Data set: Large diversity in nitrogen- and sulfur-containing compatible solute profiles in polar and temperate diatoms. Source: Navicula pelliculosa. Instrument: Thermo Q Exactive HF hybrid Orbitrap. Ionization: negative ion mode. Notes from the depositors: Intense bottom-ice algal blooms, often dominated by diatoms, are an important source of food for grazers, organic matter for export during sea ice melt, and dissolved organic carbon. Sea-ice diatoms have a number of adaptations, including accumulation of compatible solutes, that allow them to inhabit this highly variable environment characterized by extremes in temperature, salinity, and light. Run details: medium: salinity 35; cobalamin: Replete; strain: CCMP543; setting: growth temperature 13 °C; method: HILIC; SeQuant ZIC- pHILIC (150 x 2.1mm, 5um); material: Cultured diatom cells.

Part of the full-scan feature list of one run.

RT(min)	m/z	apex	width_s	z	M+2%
9.41	125.899	6.8e4	26	-	-
9.41	60.979	6.6e4	18	-	-
9.41	146.045	6.6e4	11	-	-
9.41	151.025	6.5e4	10	-	-
9.41	165.077	5.9e4	41	-	-
9.41	285.909	5.9e4	11	-	-
9.41	154.061	5.8e4	20	-	-
9.41	120.019	5.6e4	24	-	-
9.41	116.034	4.7e4	21	-	-
9.41	139.050	4.7e4	7	-	-
9.41	180.855	4.4e4	5	-	-
9.41	94.029	4.4e4	10	-	-
9.41	115.014	4.2e4	12	-	-
9.41	230.801	4.2e4	13	-	-
9.41	134.071	4.1e4	13	-	-
9.41	227.070	3.2e4	5	-	-
9.41	272.089	2.9e4	6	-	-
9.42	188.092	4.2e5	21	1	-
9.42	126.903	1.8e5	39	-	-
9.42	174.860	1.0e5	74	-	-
9.42	172.069	8.6e4	17	-	-
9.42	138.859	8.1e4	9	-	-
9.42	326.760	7.1e4	13	-	-
9.42	153.022	6.6e4	12	-	-
9.42	282.085	4.4e4	13	-	-
9.42	401.826	4.2e4	7	-	-
9.42	173.056	3.5e4	4	-	-
9.42	205.073	3.5e4	12	-	-
9.42	203.067	3.1e4	10	-	-
9.44	210.842	1.2e5	16	-	-
9.44	182.012	1.2e5	13	-	-
9.44	264.781	1.1e5	13	-	-
9.44	116.059	8.8e4	11	-	-
9.44	61.004	8.1e4	18	-	-
9.44	227.950	6.5e4	14	-	-
9.44	328.757	6.0e4	15	-	-
9.44	265.148	5.9e4	18	-	-
9.44	245.139	4.1e4	10	-	-
9.44	324.763	3.4e4	10	-	-
9.45	223.956	4.0e5	12	-	-
